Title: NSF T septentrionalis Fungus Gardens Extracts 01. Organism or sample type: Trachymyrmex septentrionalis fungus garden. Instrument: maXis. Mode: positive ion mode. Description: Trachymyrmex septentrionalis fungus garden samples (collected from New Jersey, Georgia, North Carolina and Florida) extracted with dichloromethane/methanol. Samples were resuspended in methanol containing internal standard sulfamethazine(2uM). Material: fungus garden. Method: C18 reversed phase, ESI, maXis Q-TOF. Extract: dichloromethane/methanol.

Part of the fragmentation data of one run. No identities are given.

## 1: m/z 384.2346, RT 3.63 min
178.1184, 5.3
183.1503, 40.3
184.1562, 15.9
185.1521, 5.2
203.1219, 6.7
204.0585, 4.0
205.1305, 100.0
205.1651, 7.4
210.8528, 5.8
218.1025, 9.6
235.0283, 8.0
257.1154, 7.4
264.9868, 5.3
300.9012, 7.0
300.9679, 7.9
309.9041, 6.7
312.8825, 4.7
327.3050, 8.5
331.2160, 5.4
349.2204, 5.1
350.1468, 5.1
376.2307, 6.2

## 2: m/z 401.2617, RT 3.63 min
183.0787, 46.1
196.0842, 36.6
217.1024, 27.6
220.1281, 32.3
239.1579, 64.9
248.1398, 27.6
251.0933, 39.0
262.1291, 47.2
277.0872, 33.5
284.1327, 33.5
300.9268, 27.2
303.0910, 42.1
312.8328, 38.6
316.9849, 27.6
327.2006, 33.5
345.8446, 26.0
347.1909, 26.0
363.1529, 25.2
370.3242, 25.6
381.1925, 100.0
393.2010, 26.4
399.0877, 29.9

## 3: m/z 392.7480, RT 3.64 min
179.9907, 50.0
195.1245, 44.0
205.1299, 72.0
210.1122, 57.1
213.0975, 53.6
213.1508, 43.5
223.0939, 39.3
225.0866, 39.3
226.9948, 50.0
239.1451, 39.3
249.0418, 57.7
249.9668, 76.8
260.0808, 35.1
263.1294, 43.5
331.1691, 58.3
359.2596, 61.3
367.3072, 45.2
372.9770, 39.9
377.0712, 35.1
390.1782, 54.8
390.8766, 40.5
391.1879, 100.0

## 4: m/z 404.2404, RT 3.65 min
189.0446, 29.6
198.9939, 23.7
199.0930, 38.5
205.1266, 20.1
218.1002, 44.3
233.0680, 44.6
240.1078, 24.2
249.1150, 26.2
252.9890, 26.6
262.1284, 33.2
271.1288, 24.2
277.0982, 51.8
306.1500, 32.7
321.1269, 20.1
328.1647, 21.1
337.1667, 53.3
344.4026, 25.2
375.2213, 29.3
381.1985, 100.0
381.6891, 94.5

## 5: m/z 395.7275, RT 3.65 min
199.0917, 43.9
205.1305, 34.4
210.1093, 42.5
212.0410, 51.9
213.1345, 44.3
215.1308, 100.0
238.0665, 38.2
246.9762, 49.5
251.1212, 36.3
276.9262, 53.3
287.1204, 51.4
295.1093, 52.8
298.8924, 37.7
307.1862, 39.2
312.1321, 33.0
327.1131, 52.8
331.1714, 41.0
337.1015, 29.7
349.1767, 41.5
355.0681, 34.0
391.1960, 32.1
392.2041, 29.7

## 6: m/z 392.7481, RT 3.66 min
175.1064, 85.2
177.1080, 52.2
181.1073, 77.4
249.1391, 66.1
252.0353, 75.6
279.0638, 60.0
287.1488, 33.0
292.1371, 55.7
303.1419, 91.3
312.9686, 53.0
319.1836, 60.9
327.1669, 45.2
336.8134, 75.6
340.2292, 79.2
342.2059, 95.7
347.1602, 49.6
348.2175, 63.5
354.9192, 38.3
359.1904, 81.7
375.2053, 100.0
384.1871, 30.4
390.2617, 48.7

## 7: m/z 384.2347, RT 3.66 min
178.1201, 7.2
183.1491, 43.1
184.1517, 17.1
202.1270, 5.5
205.1329, 100.0
205.9799, 4.2
211.1256, 4.2
291.1248, 4.1
320.9648, 4.0
323.1229, 4.2

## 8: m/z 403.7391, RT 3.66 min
184.1665, 35.1
188.0894, 22.3
222.1442, 22.0
247.0877, 26.7
251.0777, 57.6
257.1417, 27.0
262.0943, 22.8
262.1224, 60.4
277.0981, 24.8
284.1362, 55.7
294.1250, 22.8
294.8314, 25.3
304.0970, 20.1
306.1503, 20.3
307.0978, 57.1
313.0991, 29.0
314.0938, 30.9
331.2129, 21.7
349.2245, 20.1
358.1401, 26.5
381.2026, 100.0
382.1965, 29.5

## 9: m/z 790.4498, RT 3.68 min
278.8493, 7.0
297.1623, 3.5
483.8447, 6.0
491.9042, 4.6
497.6650, 5.3
510.7155, 3.1
536.9260, 3.6
567.2226, 6.2
569.7785, 3.1
572.9745, 6.9
588.0947, 3.7
608.0738, 4.0
611.6381, 3.3
619.0200, 3.8
622.1658, 4.8
623.0795, 6.4
636.8629, 5.8
639.8407, 10.4
646.9637, 3.3
658.8920, 4.6
783.8596, 4.8
790.4481, 100.0

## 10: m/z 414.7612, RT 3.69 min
184.9937, 24.3
195.1259, 36.2
213.0617, 25.9
213.0804, 27.6
225.1221, 27.6
233.0731, 100.0
234.0825, 46.1
261.0841, 27.6
265.1579, 41.6
269.0516, 23.9
270.1887, 21.4
273.1182, 26.8
294.9074, 30.4
296.8439, 29.6
298.9484, 27.1
304.1558, 34.2
310.9242, 30.0
313.2015, 22.2
318.9327, 31.3
365.1536, 28.0
387.1417, 29.6
413.1523, 21.8

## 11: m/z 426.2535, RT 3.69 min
205.0884, 17.8
248.9877, 18.0
262.1310, 38.8
284.1278, 20.5
289.1107, 21.0
320.1653, 20.0
321.0069, 24.5
347.1680, 25.8
354.9962, 23.3
359.1803, 24.0
375.1939, 33.0
403.2144, 100.0
403.7104, 25.3
409.1711, 26.3
424.1656, 20.0

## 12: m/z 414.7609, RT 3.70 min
167.9974, 51.0
174.0534, 51.0
177.1100, 97.4
178.1205, 59.4
194.0082, 48.4
205.1270, 47.8
230.1610, 52.2
233.0785, 100.0
235.0668, 49.0
243.1181, 45.8
256.9098, 56.2
280.9339, 44.5
287.0573, 44.5
296.9278, 52.9
305.1499, 42.6
317.9856, 66.5
331.1659, 43.9
347.1727, 92.9
356.2415, 49.7
360.8900, 44.5
374.1023, 63.9
390.0859, 60.6
